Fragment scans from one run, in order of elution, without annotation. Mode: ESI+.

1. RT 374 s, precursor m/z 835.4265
M/Z:
120.0810,133.0574,166.0853,173.1284,174.0589,201.1211,202.1310,212.1074,217.1319,219.1474,245.1283,246.1321,261.1954,265.1537,282.1805,298.1722,344.1992,509.2763,510.7619,630.3077,672.3732,817.4380
RelativeIntensity:
490,160,198,388,186,372,188,154,583,156,999,210,168,471,240,172,362,647,168,242,180,152

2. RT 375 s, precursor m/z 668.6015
M/Z:
84.0849,86.0968,120.0786,129.1008,136.0754,139.0934,145.0606,201.1223,217.1328,218.1517,219.1463,226.1198,233.1678,235.1051,245.1271,247.1420,254.1637,331.2333,344.1921,350.2244,491.2635,577.3657
RelativeIntensity:
172,183,283,999,577,130,148,247,294,273,207,247,130,127,492,163,188,163,230,191,159,157

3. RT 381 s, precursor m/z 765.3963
M/Z:
86.1013,101.0724,120.0807,165.1028,183.1483,185.1635,213.0859,213.1592,233.1671,241.0788,244.0923,248.1372,258.1081,259.0956,276.1223,326.1688,343.1566,358.1332,423.1851,425.2362,497.7642,570.2894
RelativeIntensity:
227,232,799,219,164,326,174,216,165,195,238,144,999,534,529,383,240,297,201,345,175,178

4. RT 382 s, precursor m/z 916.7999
M/Z:
102.0565,185.1640,186.0837,228.1337,246.0915,260.1981,341.2167,530.2263,530.7308,539.2351,560.3041,574.7514,632.2762,673.3881,674.3921,761.8241,772.4489,818.3585,874.9078,875.4053,900.5153,901.5027
RelativeIntensity:
295,261,307,390,268,408,251,251,249,291,249,418,249,803,397,392,768,498,275,272,999,392

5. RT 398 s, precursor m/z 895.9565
M/Z:
118.0886,120.0801,229.1200,241.0804,258.1085,261.1620,276.1335,321.1819,326.1740,357.1779,375.1884,376.1870,389.2188,405.1775,502.2435,522.2562,529.7576,538.3291,570.2867,635.3393,648.2974,678.3063
RelativeIntensity:
255,527,473,355,414,229,999,274,382,545,800,229,372,442,454,265,253,262,255,246,328,342

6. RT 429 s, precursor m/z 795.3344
M/Z:
116.0739,120.0774,129.1022,153.1008,160.0972,183.1257,209.0960,233.1365,251.1626,381.2538,390.9940,409.1618,410.1667,411.2097,529.2162,537.2419,588.7952,656.9728,679.7645,791.4153,792.4281,793.0663
RelativeIntensity:
100,208,127,79,97,97,156,82,90,94,85,999,363,80,84,130,87,84,84,110,99,90

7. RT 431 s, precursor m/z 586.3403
M/Z:
84.0803,100.9885,102.0914,115.0374,123.1160,136.0941,159.0647,176.0934,201.1316,202.1088,207.1132,216.1237,217.1266,218.1291,229.1042,244.1662,324.2171,371.2206,372.2209,397.2340,416.2223,586.3370
RelativeIntensity:
58,57,133,90,195,63,248,123,56,171,89,999,122,65,59,56,104,304,160,66,61,158

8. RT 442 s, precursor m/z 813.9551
M/Z:
84.0860,116.0704,129.0997,136.0708,200.9792,219.1329,366.1259,402.2115,409.1621,410.1699,411.1631,412.1979,416.3258,425.1524,426.1453,427.1332,428.1472,496.4671,562.9921,624.8799,650.1359,716.1323
RelativeIntensity:
105,87,159,98,87,118,94,87,999,394,107,98,96,910,416,196,181,89,87,87,94,87

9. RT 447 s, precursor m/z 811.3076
M/Z:
101.0724,159.0874,172.0722,173.1171,185.1656,213.0942,229.0891,281.1896,359.1780,360.2226,417.8528,425.0882,425.1357,426.1370,427.1388,428.1405,513.3371,625.7902,658.2324,791.8519,808.3531,809.6539
RelativeIntensity:
53,53,45,48,45,48,45,54,45,48,46,58,999,174,121,49,50,57,55,52,48,47

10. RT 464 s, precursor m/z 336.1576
M/Z:
70.0323,83.0917,107.0843,108.9255,120.0797,122.0992,123.1147,124.1115,125.1151,126.1239,136.0527,137.0573,138.0508,148.0795,159.0223,162.0683,163.9849,184.9411,190.0980,242.1406,275.1872,336.1550
RelativeIntensity:
55,56,49,49,58,74,111,709,64,52,999,77,314,49,49,97,49,48,53,114,60,97

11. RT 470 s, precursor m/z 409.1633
M/Z:
84.0825,108.0619,118.0701,124.0447,142.0829,152.9902,159.0073,184.1146,192.9404,199.0672,203.0169,206.9882,236.9623,245.0898,265.0733,266.9185,271.9315,272.0627,307.1548,323.2217,382.2603,407.1647
RelativeIntensity:
733,754,542,414,500,531,467,446,414,478,446,467,414,404,500,404,489,489,446,510,691,999

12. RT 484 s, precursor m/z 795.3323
M/Z:
87.1029,110.0698,121.1014,129.0999,136.0755,245.0585,310.0934,334.1632,409.1614,410.1600,410.8185,411.1617,571.1550,583.8408,600.2266,613.8304,665.0086,667.0663,713.5328,728.9219,737.4877,771.9034
RelativeIntensity:
77,50,74,50,50,53,53,53,999,165,60,131,53,91,73,60,56,72,59,53,76,71

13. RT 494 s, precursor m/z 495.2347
M/Z:
74.0041,87.1011,110.0740,135.0269,140.0213,149.0149,172.1531,184.0741,184.1335,187.0780,227.0892,230.1739,239.1742,264.0481,358.8277,375.1951,409.1539,409.1952,411.1937,476.3232,477.3436,495.2332
RelativeIntensity:
93,81,93,102,77,100,75,283,74,111,77,82,74,82,90,93,86,115,75,95,91,999

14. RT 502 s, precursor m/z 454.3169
M/Z:
109.0970,109.1123,124.8410,138.1297,139.0787,142.1226,143.1244,149.1315,151.1498,156.1394,174.1481,195.1379,196.1458,197.1417,227.9920,255.9975,281.1709,297.1779,314.1927,354.2273,394.2879,454.3137
RelativeIntensity:
158,122,129,134,151,999,153,110,213,201,144,563,172,117,105,137,158,105,347,292,115,309

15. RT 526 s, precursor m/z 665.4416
M/Z:
111.0921,162.0477,183.1498,186.0810,230.1012,262.2544,269.8987,275.2363,334.1812,345.0342,352.8375,367.6644,379.1948,391.0448,459.6726,481.5617,519.7671,523.7366,531.7941,532.0647,603.2698,665.4424
RelativeIntensity:
63,85,66,64,68,72,79,66,74,113,80,66,69,82,72,90,74,77,64,68,64,999

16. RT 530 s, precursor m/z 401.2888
M/Z:
89.9257,109.9905,116.9474,131.9745,133.9684,135.9809,144.9961,149.9897,169.1193,176.0673,198.9660,211.9868,296.3009,308.9530,312.1942,313.1681,337.2416,360.1696,375.0480,378.9704,399.3196,401.2865
RelativeIntensity:
75,65,68,66,87,83,101,80,93,74,75,66,71,90,66,69,66,66,75,69,69,999

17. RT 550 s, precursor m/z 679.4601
M/Z:
114.0477,133.0769,136.0755,138.0494,158.9946,189.7744,239.1494,327.1743,336.8072,371.9508,389.8074,399.9497,400.9882,473.0824,519.9033,521.8273,527.8401,529.1885,540.0029,622.0261,676.4194,679.4554
RelativeIntensity:
51,49,50,61,46,66,51,55,50,49,57,79,50,52,49,47,52,76,95,390,68,999

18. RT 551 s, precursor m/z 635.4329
M/Z:
129.0999,130.0505,144.0615,145.0105,174.1413,183.0826,226.1641,236.9804,265.1151,277.1993,278.9898,285.9875,295.9519,320.9392,334.9669,361.1891,376.9160,411.2095,468.8666,489.8922,612.8406,635.4337
RelativeIntensity:
90,77,68,73,65,77,67,82,73,70,79,73,70,73,67,68,73,82,68,73,72,999

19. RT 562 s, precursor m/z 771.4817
M/Z:
133.1021,135.0914,140.0846,169.1373,184.0712,193.8969,199.1033,221.1477,229.1250,266.9668,313.9319,327.9010,375.1017,382.2052,501.2096,511.5136,522.6086,554.4286,639.8292,678.0749,761.0092,771.4831
RelativeIntensity:
70,67,44,66,45,49,41,57,50,57,44,45,56,52,53,50,45,42,62,51,57,999

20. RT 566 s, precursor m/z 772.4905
M/Z:
89.0604,101.0744,162.0933,185.1925,210.0862,236.0020,263.0375,303.0852,328.9461,339.1320,344.1337,378.9898,432.3315,452.7843,483.2957,553.7971,559.0568,638.1307,669.3071,713.3575,751.5227,772.4915
RelativeIntensity:
192,221,130,163,127,169,127,179,130,117,140,130,117,163,120,241,169,172,117,130,130,999

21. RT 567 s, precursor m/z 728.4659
M/Z:
99.0476,104.0728,142.0874,160.1072,166.0998,181.9382,278.0109,309.1871,311.8710,326.1536,337.2598,371.1646,472.9008,484.1878,497.2249,563.7943,622.0296,622.0797,661.7207,726.0419,726.3071,728.4607
RelativeIntensity:
66,104,87,76,83,75,68,66,83,71,80,68,87,68,75,66,92,71,76,68,71,999

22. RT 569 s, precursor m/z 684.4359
M/Z:
165.9973,166.9799,223.1897,243.1169,253.0408,310.0583,331.9677,378.9549,408.2030,423.8117,497.8679,500.2843,507.1879,540.0054,540.1120,583.7734,622.0256,623.0276,624.3480,626.4464,664.6649,684.4390
RelativeIntensity:
99,109,189,107,125,107,117,117,115,104,99,117,152,123,120,109,458,178,131,99,101,999

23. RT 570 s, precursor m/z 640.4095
M/Z:
86.0962,126.0568,138.0554,155.0695,184.0416,186.0878,230.1103,301.8852,302.1098,400.8926,418.7268,419.9157,423.1121,463.1365,467.0987,618.3559,621.4946,622.0262,630.8084,638.1205,638.4521,640.4077
RelativeIntensity:
61,97,64,51,71,98,67,70,51,71,64,77,64,76,53,82,51,80,51,61,58,999

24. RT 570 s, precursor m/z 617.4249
M/Z:
89.0604,121.0699,135.0753,143.0775,168.0221,206.9708,209.1218,213.0418,234.9676,250.9104,291.2325,307.9681,330.9108,354.9350,372.9498,393.9722,412.9773,413.9807,477.9782,478.0208,520.0075,540.0034
RelativeIntensity:
337,290,354,267,256,290,285,244,290,273,494,308,279,331,343,424,256,459,273,250,244,999

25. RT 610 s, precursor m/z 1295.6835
M/Z:
144.0637,162.0766,163.0772,261.0361,298.2676,419.0684,536.5024,536.7159,536.9555,537.5073,538.5107,552.5059,598.1382,599.1376,760.1915,761.1774,846.1104,1065.3199,1076.7269,1133.6230,1134.6212,1295.6807
RelativeIntensity:
55,145,73,354,103,59,999,54,64,296,212,54,117,112,209,81,58,58,59,190,80,118

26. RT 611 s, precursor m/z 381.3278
M/Z:
95.0673,100.0216,111.0407,113.0153,127.0314,129.0485,130.0455,130.0821,131.0263,145.0434,147.1154,158.0506,167.0620,169.0778,200.9734,313.2101,347.2812,361.3286,363.3184,364.3183,365.2985,381.3305
RelativeIntensity:
58,100,145,61,176,290,66,69,61,203,76,57,52,53,54,61,75,57,152,69,85,999

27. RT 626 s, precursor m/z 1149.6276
M/Z:
126.0554,144.0662,162.0759,163.0791,261.0367,262.2524,280.2610,298.2727,299.2760,437.0699,534.4871,552.4975,552.5946,553.5020,554.5010,555.4998,556.5534,598.1396,599.1398,600.1339,813.5187,1149.6232
RelativeIntensity:
19,24,171,41,205,25,29,45,26,29,46,999,26,395,136,24,20,146,47,18,18,184

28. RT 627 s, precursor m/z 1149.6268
M/Z:
144.0679,162.0762,163.0865,261.0364,262.2519,272.2553,280.2662,298.2729,314.2703,326.2650,437.0667,534.4811,535.4987,552.4980,553.5007,554.5084,555.5131,598.1367,599.1345,600.1426,970.5308,1149.6212
RelativeIntensity:
20,106,24,195,22,19,30,31,20,18,22,31,24,999,477,67,26,191,36,19,18,179

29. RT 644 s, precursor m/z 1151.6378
M/Z:
93.0676,162.0758,163.0847,173.0751,261.0370,283.2832,300.2863,301.0188,437.0727,552.5039,554.5130,554.6399,555.5197,556.5168,556.7350,558.5380,598.1357,599.1528,620.1077,741.0073,799.5411,1151.6500
RelativeIntensity:
62,213,64,54,288,75,83,67,68,82,999,66,520,143,64,64,205,95,66,54,56,370

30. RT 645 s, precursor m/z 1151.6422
M/Z:
85.0314,153.0516,162.0766,200.0614,236.0907,261.0353,266.2547,282.2785,283.2940,324.1246,349.2912,554.3732,554.5153,555.5189,556.5236,558.5569,560.3159,591.4808,598.1315,869.0293,909.7461,1151.6390
RelativeIntensity:
104,69,286,63,65,121,65,143,65,63,79,115,999,365,153,82,68,88,269,79,74,258

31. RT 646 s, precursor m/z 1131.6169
M/Z:
144.0711,162.0757,245.2258,261.0378,262.2529,263.2643,266.2593,437.0685,500.0756,516.4790,517.4761,518.4869,534.4865,535.4916,536.4858,598.1339,599.1548,778.5377,952.5326,953.5331,957.7591,1131.6227
RelativeIntensity:
98,621,133,377,530,113,111,92,92,553,199,92,999,534,158,403,100,106,194,143,96,487

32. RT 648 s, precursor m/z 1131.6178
M/Z:
162.0762,245.2294,261.0366,262.2534,263.0471,263.2596,272.2615,296.2613,516.4762,517.4780,518.4785,534.4876,535.4906,536.4949,598.1370,599.1373,600.1454,776.5022,777.4978,952.5416,953.5426,1131.6150
RelativeIntensity:
234,52,242,310,37,81,34,54,515,191,56,999,450,71,192,62,32,55,44,80,68,273

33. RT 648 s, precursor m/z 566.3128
M/Z:
86.0317,90.0596,95.0848,96.0432,98.9827,105.0685,115.0394,133.0997,144.0684,162.0772,163.0598,191.9968,245.2259,261.0365,262.2534,263.2562,272.2582,296.2543,297.2566,516.4737,517.4825,535.4881
RelativeIntensity:
64,54,84,70,64,57,83,58,104,301,63,51,64,120,999,216,62,106,50,342,81,48

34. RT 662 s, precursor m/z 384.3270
M/Z:
97.0748,129.0413,135.1170,155.9556,161.9973,184.1065,185.8914,186.0134,222.1041,235.9777,258.8878,271.2040,276.0652,299.0111,311.2291,336.8549,344.3443,345.0826,357.1536,364.3315,382.3297,384.3278
RelativeIntensity:
76,116,90,111,120,116,78,102,85,78,76,99,78,76,80,97,78,94,99,104,123,999

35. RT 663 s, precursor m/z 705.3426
M/Z:
133.1034,147.1159,148.1187,189.1646,393.0841,581.2490,582.2483,637.3080,660.2920,661.2930,662.2978,663.2922,663.7645,664.2689,665.2679,672.7776,673.2690,673.7739,681.7726,682.2764,682.7748,683.3062
RelativeIntensity:
125,795,138,137,121,374,121,173,329,999,381,122,150,127,174,253,219,168,267,255,131,127

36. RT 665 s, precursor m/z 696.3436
M/Z:
147.1210,161.1279,222.1130,239.0446,247.8837,283.2807,337.0264,393.0834,469.1183,495.0906,525.1794,581.2407,582.2481,583.2561,585.9667,637.3102,638.3043,639.3275,639.3825,659.2870,660.2774,663.5076
RelativeIntensity:
42,56,49,71,41,55,106,129,64,43,199,432,176,107,40,369,115,72,39,999,41,43

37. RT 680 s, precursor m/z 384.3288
M/Z:
80.9488,99.0636,127.1061,128.9735,129.0487,130.0325,133.0472,134.9622,147.1157,176.0939,203.0440,204.0522,215.0347,218.8888,230.8894,263.1507,266.8990,267.0452,333.9418,344.3349,382.3283,384.3296
RelativeIntensity:
158,124,112,98,136,120,98,98,98,105,105,110,103,105,98,103,100,143,103,103,127,999

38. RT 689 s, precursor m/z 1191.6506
M/Z:
138.0569,144.0714,145.0754,168.0668,186.0770,204.0866,206.0911,261.0405,262.2623,280.3269,281.2681,298.2708,366.1188,417.3128,534.4814,549.4316,551.8812,552.4979,553.5021,554.5028,554.6192,555.5247
RelativeIntensity:
97,42,42,79,49,201,44,50,42,50,46,114,47,54,60,45,54,999,610,109,43,42

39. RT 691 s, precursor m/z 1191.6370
M/Z:
126.0526,138.0540,161.1432,168.0642,186.0780,187.0797,204.0859,205.0863,261.0371,298.1662,298.2695,299.2762,314.2727,413.8837,534.3707,534.4924,552.4995,552.6008,553.5027,554.5082,812.5120,813.7107
RelativeIntensity:
29,85,29,26,86,27,105,44,75,27,73,30,26,31,25,69,999,37,413,95,45,32

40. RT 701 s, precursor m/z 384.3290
M/Z:
97.1021,112.0415,114.0201,133.0562,145.0416,150.0968,165.0329,176.0673,185.1329,203.0501,203.8845,206.2020,216.9455,224.8443,254.8278,262.1353,272.8992,304.1279,325.1346,352.8077,382.3336,384.3268
RelativeIntensity:
108,87,104,121,68,73,92,68,71,231,66,69,80,78,71,71,69,69,87,69,95,999

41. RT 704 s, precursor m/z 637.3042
M/Z:
83.0463,119.0858,147.1184,167.0826,169.1063,203.0562,233.9020,239.0663,251.0363,258.8203,261.0001,281.2459,336.8654,337.0295,337.0844,362.7702,386.7708,393.0861,449.1468,450.1543,581.2463,637.3062
RelativeIntensity:
62,83,96,66,60,63,63,59,80,81,59,63,67,60,59,60,68,60,143,84,176,999

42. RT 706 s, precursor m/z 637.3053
M/Z:
91.0567,147.1155,159.0766,161.1339,175.0188,213.0649,239.0440,269.1372,271.2041,283.1070,287.1440,288.1446,295.1068,339.1726,351.1669,369.1773,393.0875,449.1484,450.1501,581.2436,582.2502,637.3047
RelativeIntensity:
29,62,40,24,35,43,67,43,32,30,23,23,23,27,38,48,45,330,73,174,53,999

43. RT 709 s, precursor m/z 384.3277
M/Z:
84.0386,101.0644,113.0730,117.0270,128.0740,132.0468,160.9814,166.9876,182.0992,200.0303,203.0544,210.9256,226.1671,230.8941,234.9767,288.9271,322.9977,371.2263,374.2167,382.3204,382.3520,384.3289
RelativeIntensity:
76,67,83,76,73,115,72,62,62,89,70,76,67,59,60,87,60,76,87,99,80,999

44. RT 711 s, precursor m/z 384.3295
M/Z:
93.0733,124.0224,128.0289,129.0750,131.0273,148.0600,149.9726,162.9754,166.0715,174.9898,177.0871,203.0633,223.8972,225.0859,233.1151,242.0484,248.2404,283.0261,307.8669,360.2788,382.3354,384.3277
RelativeIntensity:
65,77,66,57,60,65,76,74,95,77,58,82,61,57,63,63,60,58,65,68,90,999

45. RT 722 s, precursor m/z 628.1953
M/Z:
147.0632,223.0637,224.0610,225.0412,267.0007,268.0022,268.9808,281.0504,282.0473,283.0470,285.0085,287.0100,299.0601,300.0623,301.0539,341.0184,355.0699,356.0698,357.0691,359.0304,360.0245,371.1048
RelativeIntensity:
181,701,255,449,220,164,153,453,140,134,501,229,654,205,177,283,999,459,291,272,151,261

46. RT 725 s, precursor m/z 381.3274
M/Z:
97.0160,100.0197,111.0377,147.0842,147.1228,161.0041,174.9846,176.9689,196.8904,201.0158,209.9767,218.0951,221.0664,234.0025,238.9865,283.0195,333.2406,350.2914,360.7962,361.3025,365.2894,381.3304
RelativeIntensity:
335,213,281,213,218,271,194,291,267,213,223,179,223,262,199,209,209,223,184,204,189,999

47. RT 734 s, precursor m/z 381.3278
M/Z:
113.0075,113.0434,114.0945,129.0498,132.0559,145.0432,151.0924,170.0878,192.9817,193.0535,204.0578,210.9026,224.9786,275.1507,289.0793,296.1948,303.8819,338.2391,339.3444,363.3250,366.2964,381.3300
RelativeIntensity:
256,307,256,397,282,397,256,314,301,256,243,250,250,340,295,282,314,295,288,455,269,999

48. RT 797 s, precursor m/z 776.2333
M/Z:
211.0095,223.0639,225.0560,281.0535,282.0530,285.0075,286.0034,299.0614,304.0138,341.0176,355.0683,356.0699,357.0723,359.0273,360.0277,361.0276,371.1021,372.1128,429.0859,430.0880,503.1108,528.7545
RelativeIntensity:
87,157,101,348,143,163,92,235,92,241,999,241,376,230,121,87,185,105,293,150,98,116

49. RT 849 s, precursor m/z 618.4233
M/Z:
116.0761,121.0686,149.9508,159.0096,177.0264,178.0278,188.9591,191.0558,225.9788,267.9458,351.9698,373.9784,393.9716,415.4500,431.9802,455.9870,457.9821,476.0068,477.9874,540.0040,558.0121,568.2979
RelativeIntensity:
293,300,346,280,286,266,306,266,293,286,273,293,433,333,293,333,313,366,806,999,606,313

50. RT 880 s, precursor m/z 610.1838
M/Z:
147.0641,149.0436,167.0524,221.0849,222.0843,239.0941,240.0940,266.9989,267.9992,268.9827,281.0508,285.0093,287.0155,299.0646,355.0706,356.0715,357.0679,400.9845,401.9892,402.9866,418.9918,419.9961
RelativeIntensity:
221,427,139,250,132,431,158,486,164,141,208,614,149,307,999,347,273,238,181,132,164,166

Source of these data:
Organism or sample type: Solanum tuberosum
Acquired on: maXis Impact
Preparation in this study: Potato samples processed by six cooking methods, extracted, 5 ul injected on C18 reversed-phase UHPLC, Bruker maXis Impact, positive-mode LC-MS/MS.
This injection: strain: Russet Burbank; treatment: Baked; method: C18 reversed-phase, positive polarity, maXis Impact; material: potato tuber; flesh color: White
Data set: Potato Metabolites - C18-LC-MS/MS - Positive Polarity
